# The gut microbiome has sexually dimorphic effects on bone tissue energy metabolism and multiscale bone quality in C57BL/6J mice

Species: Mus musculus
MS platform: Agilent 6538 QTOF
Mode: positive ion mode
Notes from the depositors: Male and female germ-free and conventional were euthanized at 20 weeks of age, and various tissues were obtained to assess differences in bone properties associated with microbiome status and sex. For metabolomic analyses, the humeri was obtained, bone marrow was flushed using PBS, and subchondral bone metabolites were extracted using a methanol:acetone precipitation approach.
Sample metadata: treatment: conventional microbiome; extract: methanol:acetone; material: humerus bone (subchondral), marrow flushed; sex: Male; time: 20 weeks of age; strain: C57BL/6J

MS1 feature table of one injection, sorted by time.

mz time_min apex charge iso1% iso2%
291.116 0.10 5.9e2 - - -
254.244 0.11 8.3e2 - - -
770.841 0.16 2.9e3 - - -
276.059 0.16 1.8e3 - - -
102.187 0.18 5.0e3 - - -
144.977 0.18 4.8e3 - - -
498.891 0.18 4.4e3 - - -
167.152 0.18 3.7e3 - - -
111.088 0.18 3.7e3 - - -
123.135 0.18 2.9e3 - - -
245.095 0.18 2.6e3 - - -
141.134 0.18 1.3e3 - - -
130.155 0.21 3.9e3 - - -
243.936 0.21 2.7e3 - - -
274.058 0.21 2.4e3 - - -
120.078 0.21 1.6e3 - - -
389.243 0.21 1.5e3 - - -
165.009 0.21 1.4e3 - - -
974.795 0.21 1.1e3 - - -
162.047 0.23 6.3e3 - - -
198.121 0.23 2.2e3 - - -
437.183 0.23 2.2e3 - - -
124.132 0.23 2.0e3 - - -
366.956 0.23 1.9e3 - - -
431.060 0.23 1.8e3 - - -
269.991 0.23 1.3e3 - - -
296.091 0.23 1.3e3 - - -
217.097 0.25 6.8e3 - - -
139.121 0.25 4.1e3 - - -
256.957 0.25 3.4e3 - - -
104.954 0.25 2.9e3 - - -
161.013 0.25 2.6e3 - - -
135.102 0.25 2.4e3 - - -
226.152 0.28 7.3e3 1 23 -
121.086 0.28 5.4e3 - - -
131.959 0.28 3.5e3 - - -
107.070 0.28 2.6e3 - - -
312.033 0.28 2.2e3 - - -
268.257 0.28 1.7e3 - - -
240.171 0.28 1.1e3 - - -
430.908 0.30 5.8e3 - - -
120.983 0.30 4.4e3 - - -
566.880 0.30 4.4e3 - - -
702.850 0.30 3.3e3 - - -
190.039 0.30 3.1e3 - - -
770.841 0.30 2.9e3 - - -
204.058 0.30 2.6e3 - - -
104.104 0.30 2.2e3 - - -
146.978 0.30 2.1e3 - - -
838.824 0.30 2.0e3 - - -
216.918 0.30 1.8e3 - - -
315.181 0.30 1.6e3 - - -
288.074 0.30 1.6e3 - - -
177.010 0.30 1.2e3 - - -
634.865 0.32 3.8e3 - - -
323.039 0.32 1.5e3 - - -
104.133 0.32 1.4e3 - - -
270.969 0.34 4.1e3 - - -
268.958 0.34 2.4e3 - - -
128.140 0.34 2.4e3 - - -
152.115 0.34 2.2e3 - - -
133.956 0.34 1.8e3 - - -
284.326 0.34 1.3e3 - - -
362.917 0.37 6.0e3 - - -
134.016 0.37 4.8e3 - - -
175.030 0.37 4.7e3 - - -
160.031 0.37 3.0e3 - - -
233.072 0.37 2.4e3 - - -
906.813 0.37 1.7e3 - - -
315.088 0.37 1.4e3 - - -
146.999 0.37 1.2e3 - - -
102.215 0.37 1.0e3 - - -
102.229 0.37 1.0e3 - - -
296.289 0.37 9.9e2 - - -
184.977 0.39 7.1e3 - - -
107.965 0.39 4.8e3 - - -
176.141 0.39 3.6e3 - - -
164.139 0.39 3.4e3 - - -
151.126 0.39 3.2e3 - - -
133.980 0.39 1.8e3 - - -
230.979 0.39 1.6e3 - - -
259.108 0.39 1.5e3 - - -
147.087 0.39 1.4e3 - - -
270.975 0.41 3.8e3 - - -
291.116 0.41 3.1e3 - - -
295.147 0.41 3.1e3 - - -
162.012 0.41 2.5e3 - - -
213.007 0.41 2.0e3 - - -
277.095 0.41 1.4e3 - - -
215.119 0.41 1.2e3 - - -
267.090 0.41 1.2e3 - - -
369.258 0.43 1.4e3 - - -
291.110 0.46 3.0e3 - - -
217.041 0.46 2.5e3 - - -
226.210 0.46 1.1e3 - - -
120.078 0.48 1.5e3 - - -
289.155 0.48 1.5e3 - - -
176.062 0.50 6.6e3 - - -
298.965 0.53 3.9e3 - - -
255.054 0.53 3.6e3 - - -
298.022 0.53 2.3e3 - - -
269.985 0.53 2.0e3 - - -
165.009 0.53 1.3e3 - - -
134.093 0.55 5.7e3 - - -
113.105 0.55 1.8e3 - - -
349.176 0.55 1.8e3 - - -
437.190 0.55 1.5e3 - - -
373.225 0.55 1.3e3 - - -
288.150 0.57 2.8e3 - - -
267.113 0.57 2.1e3 - - -
176.035 0.57 2.1e3 - - -
174.010 0.57 1.4e3 - - -
227.021 0.57 1.2e3 - - -
515.882 0.57 1.1e3 - - -
252.965 0.57 1.1e3 - - -
106.901 0.57 1.1e3 - - -
231.053 0.59 5.1e3 - - -
191.024 0.59 1.9e3 - - -
198.988 0.62 1.6e3 - - -
267.090 0.62 1.5e3 - - -
337.097 0.62 1.3e3 - - -
217.077 0.64 3.1e3 - - -
296.091 0.64 1.2e3 - - -
289.119 0.66 2.4e3 - - -
104.958 0.66 1.9e3 - - -
189.010 0.66 1.7e3 - - -
109.081 0.66 1.1e3 - - -
231.090 0.66 9.6e2 - - -
317.116 0.68 1.6e3 - - -
289.155 0.68 1.5e3 - - -
254.244 0.68 1.5e3 - - -
177.010 0.68 1.3e3 - - -
366.950 0.68 1.2e3 - - -
149.110 0.68 1.2e3 - - -
118.120 0.71 4.5e3 - - -
188.026 0.71 3.1e3 - - -
126.969 0.71 2.3e3 - - -
205.038 0.71 1.6e3 - - -
123.154 0.71 1.5e3 - - -
507.324 0.71 1.2e3 - - -
295.087 0.73 6.1e3 - - -
319.145 0.73 3.3e3 - - -
291.116 0.73 2.5e3 - - -
230.979 0.73 1.7e3 - - -
315.187 0.73 1.4e3 - - -
171.182 0.73 1.4e3 - - -
262.129 0.73 1.4e3 - - -
329.100 0.73 1.4e3 - - -
212.140 0.75 7.5e3 - - -
136.045 0.75 2.5e3 - - -
198.121 0.75 2.3e3 - - -
355.141 0.75 2.0e3 - - -
331.204 0.75 1.4e3 - - -
282.271 0.78 1.3e3 - - -
261.504 2.07 7.5e3 - - -
908.642 2.11 7.2e3 - - -
166.128 2.21 7.0e3 - - -
889.796 2.21 6.7e3 - - -
305.428 2.25 6.5e3 - - -
821.808 2.34 7.3e3 - - -
379.907 2.36 7.0e3 - - -
566.855 2.50 7.2e3 - - -
319.132 2.91 6.7e3 - - -
541.105 3.07 7.5e3 - - -
315.094 3.11 6.3e3 - - -
174.143 3.27 7.5e3 - - -
592.865 3.27 6.6e3 - - -
217.097 3.27 6.0e3 - - -
112.046 3.32 5.8e3 - - -
104.186 3.34 5.0e3 - - -
139.117 3.36 4.9e3 - - -
628.389 3.41 7.5e3 - - -
545.320 3.43 7.1e3 - - -
112.891 3.45 5.1e3 - - -
597.328 3.48 5.1e3 - - -
584.369 3.57 6.2e3 - - -
378.897 3.59 6.3e3 - - -
582.856 3.59 5.6e3 - - -
650.399 3.64 6.0e3 - - -
653.267 3.64 5.7e3 - - -
174.934 3.66 6.9e3 - - -
620.350 3.68 7.1e3 - - -
446.879 3.68 6.3e3 - - -
606.380 3.68 5.4e3 - - -
617.858 3.70 6.3e3 - - -
174.143 3.70 5.0e3 - - -
610.352 3.73 5.6e3 - - -
597.889 3.75 6.2e3 - - -
1165.692 3.79 7.3e3 1 59 -
639.369 3.79 4.7e3 - - -
592.366 3.82 6.0e3 - - -
116.887 3.82 4.4e3 - - -
162.109 3.84 4.9e3 - - -
151.126 3.84 4.3e3 - - -
288.150 3.86 6.2e3 - - -
104.246 3.86 5.6e3 - - -
104.332 3.86 4.2e3 - - -
639.870 3.86 3.8e3 - - -
104.222 3.89 6.6e3 - - -
636.409 3.89 5.7e3 - - -
